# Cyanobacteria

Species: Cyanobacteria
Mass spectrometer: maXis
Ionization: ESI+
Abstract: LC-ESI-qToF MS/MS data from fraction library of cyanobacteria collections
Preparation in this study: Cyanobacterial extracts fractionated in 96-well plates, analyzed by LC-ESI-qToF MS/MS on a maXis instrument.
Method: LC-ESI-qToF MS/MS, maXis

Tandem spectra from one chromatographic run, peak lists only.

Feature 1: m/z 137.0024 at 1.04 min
97.9943|915; 100.0030|62; 105.9814|72; 106.9996|999; 108.9952|71; 109.0110|110; 112.0078|61; 114.9856|67; 116.0055|546; 116.9315|72; 117.0065|66; 121.0444|70; 129.0115|59; 134.9801|61

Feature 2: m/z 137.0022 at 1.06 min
89.9835|66; 97.9943|846; 99.9964|65; 101.0033|62; 102.1175|75; 104.0290|62; 106.9993|999; 109.0097|121; 115.0044|96; 116.0046|444; 119.0036|56; 120.0068|64; 125.0090|64; 134.9778|88

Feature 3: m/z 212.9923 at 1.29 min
90.9773|81; 97.9933|527; 106.9995|284; 107.9876|82; 116.0017|94; 128.9876|91; 135.0563|73; 137.0010|999; 138.0036|82; 138.0541|79; 146.0055|900; 176.0110|333; 177.0046|74; 196.1001|78

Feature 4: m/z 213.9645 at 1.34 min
97.9926|200; 106.9999|251; 114.0348|76; 116.0048|221; 125.0090|79; 134.0315|85; 136.9667|70; 137.0019|999; 137.9991|75; 146.0059|520; 147.0063|289; 176.0089|187; 176.0584|70; 177.0028|187

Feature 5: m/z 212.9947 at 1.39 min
97.9940|339; 98.9942|93; 106.9994|376; 108.0010|141; 116.0052|121; 134.0360|70; 135.0865|64; 136.8991|62; 137.0010|999; 138.0011|160; 145.9535|69; 146.0082|483; 153.1080|64; 176.0102|145

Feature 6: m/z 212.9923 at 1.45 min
90.9832|96; 97.9947|510; 107.0003|256; 116.0041|215; 116.0456|107; 123.8590|117; 125.0045|83; 131.0870|85; 137.0004|999; 137.9988|94; 140.8392|90; 146.0068|617; 176.0080|282; 177.1054|109

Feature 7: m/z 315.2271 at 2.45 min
131.0984|128; 133.0999|126; 150.9633|137; 161.9545|124; 162.9729|789; 227.9889|117; 236.0984|117; 236.9348|232; 237.1107|236; 240.9866|550; 244.0884|135; 253.1573|122; 313.2103|464; 315.2239|999

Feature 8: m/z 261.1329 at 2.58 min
134.9385|42; 134.9578|55; 154.0330|38; 176.0344|40; 178.9478|51; 180.9412|40; 184.0993|39; 185.9554|61; 198.9591|48; 209.1245|39; 219.0977|113; 220.0998|94; 259.1084|43; 261.1310|999

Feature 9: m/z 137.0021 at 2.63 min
70.9264|90; 89.9769|95; 97.9940|819; 99.9908|85; 106.9988|949; 109.0887|95; 116.0049|999; 120.0000|85; 120.0437|146; 122.0538|86; 125.0157|85; 126.9659|83; 131.9955|101; 134.9784|158

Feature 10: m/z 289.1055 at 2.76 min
140.0774|84; 150.9584|87; 161.0293|81; 161.0622|81; 161.0960|83; 191.0996|132; 209.1140|999; 210.1175|280; 244.0573|136; 250.0999|90; 269.0917|320; 270.0962|113; 271.1357|113; 289.1060|219

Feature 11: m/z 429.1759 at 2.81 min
175.0768|102; 188.0696|113; 219.0947|275; 235.0800|111; 236.0903|306; 267.1340|115; 279.1029|108; 302.1546|101; 309.1156|111; 336.6694|106; 366.1022|106; 427.1897|163; 427.2277|120; 429.1721|999

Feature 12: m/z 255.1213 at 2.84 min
133.1031|296; 134.9570|202; 151.0723|177; 167.1065|169; 172.0827|133; 175.0350|135; 177.0879|154; 178.9432|231; 179.1109|400; 197.1177|789; 225.1012|133; 253.1024|649; 253.1400|258; 255.1180|999

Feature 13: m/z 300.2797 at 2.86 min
93.0698|166; 96.0540|171; 137.0621|162; 176.9915|169; 191.0827|124; 220.1000|194; 220.1510|160; 221.0811|145; 224.1496|135; 268.0473|132; 277.1226|124; 285.0796|160; 298.1663|160; 300.2767|999

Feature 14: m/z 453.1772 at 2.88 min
193.0867|148; 219.0981|153; 221.0427|211; 255.1291|169; 273.0717|186; 285.0892|183; 289.1025|162; 319.1501|436; 321.1245|229; 405.1575|262; 451.1776|318; 451.2279|999; 451.2787|222; 453.1747|380

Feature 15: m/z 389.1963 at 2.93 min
136.9795|71; 189.1261|61; 191.1398|78; 218.0899|56; 271.0992|56; 273.1108|210; 275.1295|66; 275.1574|62; 308.9779|80; 327.0613|56; 357.1679|78; 371.1767|60; 387.1750|326; 389.1921|999

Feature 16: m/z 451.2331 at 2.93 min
135.0805|166; 161.0937|139; 259.1285|130; 264.1322|130; 267.1201|139; 269.1372|120; 319.1055|141; 319.1511|697; 321.1301|123; 321.1689|129; 347.1803|130; 377.1975|138; 449.2121|368; 451.2298|999

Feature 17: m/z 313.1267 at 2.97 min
101.0004|75; 109.0638|103; 123.1159|108; 165.0718|77; 185.0863|82; 189.0961|75; 201.1319|96; 209.0776|135; 213.0711|147; 237.1109|97; 257.1566|128; 286.0461|93; 311.1471|175; 313.1249|999

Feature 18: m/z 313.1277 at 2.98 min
134.0776|113; 155.0846|122; 158.1005|162; 163.0714|122; 166.0611|118; 170.0991|132; 185.0927|108; 209.0777|219; 233.0442|150; 237.1093|197; 281.0794|146; 297.1331|111; 311.1549|136; 313.1272|999

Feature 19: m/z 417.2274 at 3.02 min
183.1258|126; 232.0730|128; 281.0873|140; 287.0910|391; 289.1013|126; 309.0929|152; 342.1361|144; 357.2048|249; 373.1567|142; 385.1571|150; 387.1409|214; 387.1759|165; 415.2371|175; 417.2260|999

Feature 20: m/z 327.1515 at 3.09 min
101.0063|702; 107.0529|999; 107.0858|690; 131.0893|690; 145.1012|964; 155.1093|630; 171.1011|821; 207.1397|726; 215.1362|880; 226.0518|642; 228.0851|630; 300.1650|654; 311.1986|904; 325.1565|761

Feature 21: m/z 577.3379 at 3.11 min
161.0586|136; 245.1145|125; 261.1529|138; 265.1229|181; 280.1426|138; 281.1345|216; 319.1484|129; 343.1902|142; 345.2016|125; 429.2538|129; 445.2549|221; 511.1727|127; 575.3107|203; 577.3316|999

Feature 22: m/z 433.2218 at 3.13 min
109.0638|250; 177.1385|204; 208.1615|216; 221.1385|247; 247.0920|244; 261.1176|204; 317.1701|254; 355.1926|398; 357.1928|323; 386.1992|219; 403.1642|222; 415.2030|335; 431.2019|457; 433.2205|999

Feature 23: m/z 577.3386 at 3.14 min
96.0911|103; 219.0931|171; 262.1486|101; 271.1323|96; 347.2018|144; 361.1981|106; 424.1873|103; 445.2578|136; 543.3422|109; 545.3046|120; 574.3056|112; 575.2014|103; 575.3154|193; 577.3328|999

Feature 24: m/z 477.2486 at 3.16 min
149.0547|129; 177.0832|125; 231.1057|134; 233.1080|166; 301.1363|138; 306.1428|148; 317.1054|146; 361.1618|587; 362.1654|223; 362.1965|125; 399.1457|141; 444.2462|148; 445.2216|157; 477.2460|999

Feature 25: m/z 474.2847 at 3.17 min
115.0636|211; 182.1091|199; 189.1171|199; 275.1528|267; 287.2389|211; 303.1620|221; 321.1326|231; 358.2000|208; 361.1636|999; 363.2629|202; 399.1778|293; 424.2441|215; 441.2254|211; 445.2142|202

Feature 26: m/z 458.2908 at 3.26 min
189.1150|28; 275.1628|45; 291.1526|24; 342.2025|153; 343.2088|33; 383.1193|31; 426.2604|120; 427.2661|46; 440.2756|65; 441.2762|34; 441.3103|45; 455.2630|107; 456.2676|128; 458.2876|999

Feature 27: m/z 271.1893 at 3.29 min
135.1189|50; 177.1266|51; 179.1019|54; 184.0507|58; 184.0696|97; 187.1082|84; 189.1251|127; 193.0770|59; 195.1399|75; 229.1594|66; 253.1604|55; 269.1360|70; 269.1792|52; 271.1877|999

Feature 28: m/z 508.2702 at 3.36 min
145.0987|104; 236.1004|104; 271.7025|101; 291.1139|149; 306.1475|202; 346.2018|121; 350.1697|202; 361.1945|135; 376.1882|584; 377.1897|188; 453.3105|127; 494.2030|120; 506.2516|207; 508.2650|999

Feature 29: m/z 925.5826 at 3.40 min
189.1116|47; 287.1839|78; 342.2033|424; 343.2061|102; 424.2416|29; 440.2752|118; 442.2579|83; 456.2674|34; 472.2617|32; 474.2816|999; 475.2835|199; 476.2853|50; 922.0095|267; 923.0093|61

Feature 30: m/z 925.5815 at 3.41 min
189.1109|75; 291.1539|47; 342.2039|365; 343.2057|80; 424.2555|60; 440.2747|43; 441.2824|39; 442.2563|89; 474.2819|999; 475.2832|271; 476.2871|39; 922.0092|320; 923.0107|132; 924.0118|38

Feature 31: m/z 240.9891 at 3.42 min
106.0749|94; 138.9724|83; 145.0363|101; 146.0063|89; 162.9716|999; 163.1233|113; 164.9649|106; 164.9747|100; 177.0656|92; 180.9887|144; 198.9954|83; 201.0632|95; 209.0998|94; 215.0281|82

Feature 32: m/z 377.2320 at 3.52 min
121.0648|83; 123.0827|93; 143.0737|55; 147.0809|97; 171.0869|57; 171.1155|82; 177.0883|79; 181.0712|55; 237.1302|70; 245.0675|56; 339.1823|69; 341.6540|56; 375.2131|627; 377.2294|999

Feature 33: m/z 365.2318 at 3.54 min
124.0828|96; 134.9755|158; 156.1010|97; 173.1469|96; 227.1392|108; 242.1179|86; 259.0590|99; 286.3154|91; 287.1428|130; 337.2025|93; 347.1312|110; 363.1035|97; 363.2102|494; 365.2290|999

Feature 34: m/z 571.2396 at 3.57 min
173.0683|86; 189.1589|88; 195.0564|117; 209.0759|170; 217.0641|94; 281.0970|97; 295.1145|160; 299.1080|149; 331.1869|87; 333.2190|88; 381.1461|104; 382.1519|87; 569.3099|112; 571.2340|999

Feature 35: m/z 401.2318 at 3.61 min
197.1019|90; 223.1315|138; 262.1804|90; 265.1169|88; 283.1682|109; 321.1991|88; 331.1517|100; 332.1666|88; 333.2001|117; 352.1733|92; 371.1760|98; 399.2495|93; 399.3683|95; 401.2286|999

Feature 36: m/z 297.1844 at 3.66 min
121.1020|102; 135.0795|74; 167.1451|93; 171.0995|88; 217.0865|93; 219.0981|118; 231.1732|86; 249.1808|85; 256.0932|78; 257.2471|79; 277.2128|106; 281.1865|90; 295.1667|902; 297.1815|999

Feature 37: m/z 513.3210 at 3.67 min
111.0482|95; 178.0894|98; 214.0924|106; 245.0034|93; 265.0935|93; 273.1941|97; 433.2074|116; 455.3164|136; 476.2991|190; 494.2972|98; 495.3029|227; 497.3137|136; 511.2993|999; 513.3198|526

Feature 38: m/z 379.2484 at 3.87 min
117.0726|12; 161.1328|11; 195.0994|12; 201.0897|12; 203.1426|52; 219.0972|13; 269.1869|11; 305.1681|12; 315.1928|11; 333.1992|12; 359.2177|13; 361.2336|11; 377.2297|422; 379.2456|999

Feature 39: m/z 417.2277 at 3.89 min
119.0845|154; 181.0980|64; 199.1303|67; 223.0961|84; 280.1125|68; 305.2030|86; 324.2458|66; 341.2200|81; 346.1789|66; 374.2619|68; 414.2018|114; 415.2121|177; 415.2433|156; 417.2244|999

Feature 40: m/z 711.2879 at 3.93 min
155.1218|62; 336.2130|75; 339.2561|56; 356.1930|60; 366.1668|57; 399.2313|57; 422.1692|59; 426.1328|59; 447.2844|65; 484.1542|61; 513.2108|68; 539.2010|56; 602.7318|56; 711.2849|999

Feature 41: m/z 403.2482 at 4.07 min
107.0858|72; 133.0976|102; 149.0960|97; 187.1171|79; 224.1031|77; 234.1490|75; 296.1477|85; 309.8659|77; 319.0950|74; 351.1848|76; 361.2045|72; 385.2284|99; 401.2301|515; 403.2450|999

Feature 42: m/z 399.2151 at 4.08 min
146.0641|189; 188.0821|185; 189.0222|278; 213.1238|203; 228.0941|207; 240.1523|210; 267.1943|185; 311.1459|200; 321.2317|303; 338.9590|239; 343.1896|196; 382.2705|278; 397.2391|189; 399.2128|999

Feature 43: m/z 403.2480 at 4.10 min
121.0664|51; 136.9947|46; 145.1036|45; 163.1105|49; 173.1339|62; 189.0880|79; 189.1509|46; 275.1294|45; 286.1068|45; 291.1447|52; 319.1271|45; 362.3949|54; 401.2289|268; 403.2444|999

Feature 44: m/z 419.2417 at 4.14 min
119.0826|33; 169.1019|33; 171.1154|37; 197.1281|51; 253.1022|41; 267.1389|35; 317.1355|32; 321.2133|43; 355.1947|32; 357.1587|47; 405.3042|30; 416.2494|50; 417.2219|406; 419.2388|999

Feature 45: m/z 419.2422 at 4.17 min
119.0861|152; 123.0827|86; 145.0974|89; 174.0464|103; 216.1738|89; 253.1020|99; 275.1543|86; 291.1980|119; 300.9828|85; 303.1205|96; 345.1798|91; 394.1914|94; 417.2250|575; 419.2375|999

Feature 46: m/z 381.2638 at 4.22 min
143.0689|8; 159.1182|12; 187.1063|8; 213.1268|8; 297.1844|7; 305.1423|12; 315.1959|9; 319.1201|7; 361.2425|11; 364.2794|7; 378.2306|13; 379.1909|8; 379.2451|130; 381.2617|999

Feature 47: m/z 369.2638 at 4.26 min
105.1138|99; 134.0684|94; 149.0766|94; 239.1265|84; 282.2151|88; 283.1825|92; 289.1771|100; 291.1549|86; 295.1878|223; 296.1799|132; 309.1517|88; 351.2472|172; 352.2534|156; 369.2612|999

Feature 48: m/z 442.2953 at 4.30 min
133.1007|135; 149.1316|137; 183.1142|128; 201.9950|198; 203.9891|207; 314.0491|183; 315.0507|200; 316.0487|175; 353.2803|128; 366.2467|187; 384.2498|234; 410.2660|657; 439.2476|157; 442.2910|999

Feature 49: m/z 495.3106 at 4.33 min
111.1144|81; 112.0436|81; 159.1181|105; 201.1575|98; 231.0523|99; 383.1738|82; 408.2030|87; 467.5097|87; 477.2938|112; 481.1589|84; 481.3292|90; 492.2982|124; 493.2934|243; 495.3047|999

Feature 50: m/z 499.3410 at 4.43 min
137.1438|128; 243.0603|86; 269.1401|82; 421.2323|100; 453.2564|86; 463.7563|89; 466.3229|90; 467.3078|159; 479.3167|86; 481.3345|115; 482.3314|128; 494.2919|82; 497.3152|468; 499.3339|999

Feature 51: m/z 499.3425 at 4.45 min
361.1835|33; 421.1884|43; 421.2325|42; 422.2436|44; 466.3316|35; 467.3088|143; 479.3102|38; 480.3148|32; 481.3276|342; 482.3286|62; 483.3300|55; 496.3065|61; 497.3237|562; 499.3381|999

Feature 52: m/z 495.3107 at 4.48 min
149.1518|273; 173.1346|293; 239.1079|278; 245.1287|299; 363.2021|288; 387.4515|278; 416.2863|340; 430.2715|371; 453.3089|391; 467.3097|747; 481.3312|700; 492.2419|299; 493.2998|438; 495.3069|999

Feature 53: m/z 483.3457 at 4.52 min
219.0685|73; 315.1855|56; 342.1948|71; 352.0029|75; 401.2273|57; 437.2989|59; 439.3228|59; 453.3110|54; 455.3069|57; 473.3297|62; 480.3157|56; 481.2703|103; 481.3298|667; 483.3438|999

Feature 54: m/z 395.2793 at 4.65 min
109.1095|73; 139.0803|85; 209.1215|60; 215.0515|58; 299.1971|59; 317.2064|469; 317.2843|64; 318.2162|94; 320.2569|80; 343.6911|59; 367.1803|60; 393.2075|82; 393.2571|244; 395.2758|999

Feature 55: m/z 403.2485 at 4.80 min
124.0783|72; 131.0916|77; 135.1119|60; 184.1290|61; 225.1221|58; 253.0591|56; 279.1108|57; 303.2383|58; 315.6911|66; 341.2457|60; 401.2286|85; 401.2821|78; 401.3281|63; 403.2435|999

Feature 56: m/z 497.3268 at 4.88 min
120.9961|90; 149.0957|90; 258.1113|83; 298.1268|104; 357.1056|97; 363.2505|88; 406.1663|83; 434.9901|88; 459.3115|100; 477.2921|199; 479.3130|170; 495.2295|113; 495.3062|301; 497.3210|999

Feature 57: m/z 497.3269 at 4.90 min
157.1009|55; 161.0912|52; 219.1323|54; 379.2021|63; 455.2795|66; 455.3156|63; 459.3085|63; 477.2977|262; 478.3020|66; 479.3109|160; 481.3093|80; 481.3343|59; 495.3066|389; 497.3217|999

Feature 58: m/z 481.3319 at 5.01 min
149.1300|31; 161.0899|17; 179.0991|16; 191.1047|17; 215.1391|17; 225.0863|16; 289.0835|17; 341.1281|16; 380.7039|16; 388.0002|17; 421.3066|18; 465.3133|16; 479.3105|105; 481.3275|999

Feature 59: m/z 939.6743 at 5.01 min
204.1039|39; 267.1325|43; 403.2460|39; 429.2462|40; 479.3122|211; 480.3079|98; 481.0454|42; 481.3286|999; 482.3304|297; 483.3362|85; 499.3401|54; 528.9362|42; 727.3171|41; 939.6631|58

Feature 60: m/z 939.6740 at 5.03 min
364.9379|32; 396.2784|34; 400.6867|32; 466.2372|41; 475.3066|37; 479.3134|128; 480.3108|32; 481.3279|999; 482.2382|44; 482.3322|311; 483.3377|113; 488.0660|46; 497.3189|38; 939.6644|52

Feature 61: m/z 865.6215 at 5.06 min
288.9249|27; 333.9072|29; 395.2853|73; 396.2800|30; 403.2462|34; 403.2834|33; 404.2517|72; 405.2716|56; 407.2755|999; 407.6649|31; 408.2800|200; 409.2857|29; 481.3315|124; 482.3317|85

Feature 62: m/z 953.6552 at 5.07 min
279.0945|82; 461.2828|126; 481.3251|999; 482.3317|364; 483.3461|443; 491.0720|109; 492.0682|96; 493.2981|123; 494.2989|84; 495.3080|221; 496.2880|81; 496.3176|115; 497.3318|221; 498.3542|163

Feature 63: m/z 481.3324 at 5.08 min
228.0974|6; 265.0486|6; 297.1881|6; 401.2528|10; 418.7456|6; 421.3031|8; 428.1734|6; 433.3018|7; 445.2331|10; 470.3203|10; 471.3249|10; 471.8408|6; 479.3125|21; 481.3303|999

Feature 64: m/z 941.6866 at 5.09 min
396.3087|57; 413.2211|47; 469.2359|51; 480.2976|47; 481.2463|52; 481.3279|902; 482.3328|355; 482.3958|47; 483.3443|999; 484.1809|57; 484.3486|305; 485.3446|77; 517.2745|49; 941.6826|68

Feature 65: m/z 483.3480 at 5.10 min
121.1014|5; 149.1013|5; 149.1260|8; 389.1460|6; 462.3260|6; 465.3264|5; 466.3724|11; 471.8188|7; 480.3308|10; 480.8370|7; 481.2407|5; 481.3300|142; 483.3456|999

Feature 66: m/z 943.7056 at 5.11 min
125.0891|31; 375.1713|29; 443.3449|27; 465.3307|29; 481.3261|153; 482.3364|65; 483.3444|999; 484.3477|466; 485.3456|64; 486.3703|41; 498.4290|31; 509.2626|28; 525.3174|27; 943.6965|43

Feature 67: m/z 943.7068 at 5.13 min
185.1359|26; 382.7064|26; 403.2361|26; 465.3315|30; 466.7440|31; 469.2627|33; 479.3103|52; 480.3110|29; 481.3300|123; 482.3348|58; 483.3445|999; 484.3472|329; 485.3411|78; 497.3252|33

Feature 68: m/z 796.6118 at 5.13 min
61.0923|68; 165.1103|204; 220.1317|63; 234.1453|56; 318.2379|129; 334.2316|115; 335.2155|74; 336.2494|946; 337.2552|257; 338.2509|110; 481.3194|103; 483.3443|999; 484.3456|342; 485.3522|154

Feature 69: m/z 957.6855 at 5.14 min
345.7124|34; 465.3314|34; 479.3164|71; 480.3145|51; 481.3324|92; 483.3432|999; 484.3462|222; 485.3500|65; 493.2860|47; 495.3071|106; 496.3123|55; 497.3239|287; 498.3220|76; 499.3328|43

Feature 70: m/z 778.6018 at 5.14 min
170.8812|38; 277.1922|52; 293.1039|40; 318.2407|999; 319.2436|194; 320.2500|38; 336.2520|43; 402.3095|49; 435.3187|41; 459.2668|47; 483.3445|173; 484.3384|46; 517.3784|35; 543.2486|35

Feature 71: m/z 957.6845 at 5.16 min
477.2944|33; 480.3136|62; 481.3261|72; 483.3422|999; 484.3479|175; 485.3544|39; 487.3209|47; 495.3068|105; 496.3153|82; 497.3215|326; 498.3247|77; 499.3287|56; 500.3458|36; 957.6910|38

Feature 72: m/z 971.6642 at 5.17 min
465.2897|99; 479.3123|260; 480.3178|68; 481.3271|135; 483.3350|98; 484.3330|70; 495.3092|394; 496.3092|170; 497.3238|999; 498.3239|370; 499.3391|160; 511.3112|65; 511.3750|77; 515.3346|73

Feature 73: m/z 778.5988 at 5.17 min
68.0252|64; 318.2391|999; 319.2435|442; 320.2514|127; 336.2418|93; 402.2917|64; 403.2946|73; 408.2668|76; 465.3261|60; 467.3235|77; 481.3221|76; 483.3452|217; 484.3424|74; 644.3979|60

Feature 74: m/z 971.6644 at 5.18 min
463.3214|87; 465.3031|88; 479.3110|205; 480.3126|155; 481.3205|131; 495.3105|446; 496.3086|163; 497.3231|999; 498.3264|377; 499.3347|271; 500.3371|96; 501.3634|81; 511.3253|133; 513.3231|77

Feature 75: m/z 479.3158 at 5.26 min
218.1299|78; 256.0840|78; 382.3210|85; 389.2556|80; 393.1290|76; 407.3324|78; 411.2669|140; 439.7981|80; 442.3021|99; 443.3095|89; 459.3489|107; 465.3109|83; 477.2995|999; 479.3125|804

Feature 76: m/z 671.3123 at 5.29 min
336.2478|114; 355.2281|128; 371.1643|106; 374.2710|149; 537.2430|117; 558.3445|105; 580.2539|133; 593.2717|373; 594.2798|307; 595.2723|105; 621.2723|108; 653.2983|295; 669.3553|122; 671.3082|999

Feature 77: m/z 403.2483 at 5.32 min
121.1038|115; 138.8551|115; 144.0936|124; 145.1001|203; 169.1000|174; 201.1151|129; 207.1155|151; 276.1858|147; 305.2156|120; 310.0550|120; 336.2528|172; 401.2250|145; 401.2981|156; 403.2443|999

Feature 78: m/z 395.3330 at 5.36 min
129.0848|104; 141.0683|120; 143.0847|158; 149.1323|133; 247.1012|102; 317.1711|104; 319.2236|999; 320.2279|133; 334.1722|231; 335.1861|109; 358.2163|104; 375.2402|138; 393.2051|343; 393.2577|594

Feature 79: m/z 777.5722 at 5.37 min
187.1687|28; 206.1218|29; 301.2115|99; 302.2143|37; 318.2385|220; 319.2234|999; 320.2289|111; 321.2332|106; 349.1549|29; 481.3239|175; 482.3308|78; 483.3462|42; 484.3542|29; 645.3680|28

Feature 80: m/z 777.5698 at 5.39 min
269.0909|87; 301.2141|125; 318.2395|348; 319.2225|999; 320.2279|396; 321.1387|125; 431.2626|106; 479.3153|103; 481.3285|176; 482.3319|137; 483.3432|223; 511.2801|89; 774.4273|92; 775.4130|87

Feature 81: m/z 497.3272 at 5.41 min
175.1429|56; 337.2171|70; 392.2154|51; 423.3228|47; 439.2557|49; 453.3074|45; 479.3132|118; 480.3109|51; 481.3279|98; 494.2896|82; 494.3549|64; 495.2311|49; 495.3073|509; 497.3232|999

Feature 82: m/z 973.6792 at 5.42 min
479.3112|64; 480.3105|55; 481.3221|73; 482.3297|97; 483.3417|116; 497.3208|160; 498.3108|79; 499.3462|58; 513.3159|66; 513.3235|71; 515.3331|999; 516.3370|255; 517.3283|144; 518.3547|57

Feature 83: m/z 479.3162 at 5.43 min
145.0988|33; 173.1339|41; 317.1143|36; 341.2509|37; 405.3059|34; 410.3183|36; 440.3250|38; 458.3344|89; 459.3364|136; 463.3252|42; 465.3295|36; 470.8179|33; 477.2966|229; 479.3115|999

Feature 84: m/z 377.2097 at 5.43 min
135.1190|63; 148.0843|64; 179.1827|67; 181.0177|68; 221.1178|63; 235.1026|67; 247.1514|64; 272.2311|64; 276.1462|63; 311.0477|64; 315.1998|67; 337.1770|66; 375.2136|141; 377.2061|999

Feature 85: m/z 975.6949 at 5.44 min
467.3082|70; 480.3167|87; 481.3300|122; 482.3265|131; 483.3451|140; 497.3245|232; 498.3189|163; 499.3420|155; 500.3308|85; 513.3236|129; 515.3318|999; 516.3361|409; 517.3401|118; 973.6636|78

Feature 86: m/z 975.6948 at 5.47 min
467.3127|173; 479.3128|344; 481.3268|443; 482.3284|240; 483.3422|254; 497.3281|999; 498.3271|286; 499.3408|576; 500.3454|276; 502.3578|151; 513.3140|240; 515.3311|765; 516.3336|173; 517.3383|179

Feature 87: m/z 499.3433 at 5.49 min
147.1180|109; 255.1751|166; 277.1954|114; 283.0613|112; 345.2166|118; 423.3315|127; 431.2762|116; 479.3139|541; 480.3167|214; 481.3281|759; 482.3268|284; 483.3304|123; 497.3223|999; 499.3373|469

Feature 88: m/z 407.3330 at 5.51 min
121.0992|251; 131.0824|239; 145.1036|236; 157.0977|230; 159.1141|245; 173.1326|269; 255.1141|251; 307.2421|254; 379.3410|263; 387.3044|236; 389.3197|494; 405.2591|682; 405.3149|326; 407.3286|999

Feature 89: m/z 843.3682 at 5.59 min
299.1106|115; 309.1309|190; 367.1341|111; 385.1428|170; 387.2488|123; 388.2549|122; 453.1763|126; 471.1831|142; 482.3388|147; 483.3443|117; 567.2352|112; 653.2722|121; 729.3167|132; 843.3602|999

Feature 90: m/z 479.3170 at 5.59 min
121.1035|81; 181.1568|102; 209.1135|124; 220.2130|85; 325.1458|108; 410.2965|82; 425.7340|87; 441.3476|87; 459.3506|82; 460.3498|97; 461.3546|92; 463.3089|82; 477.2938|85; 479.3122|999

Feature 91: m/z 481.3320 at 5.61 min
145.0747|109; 156.9464|95; 162.9747|95; 175.0033|100; 197.0126|95; 263.1689|95; 280.1190|144; 310.0969|106; 346.0268|102; 348.2443|97; 380.1563|102; 403.2451|91; 479.3123|470; 481.3268|999
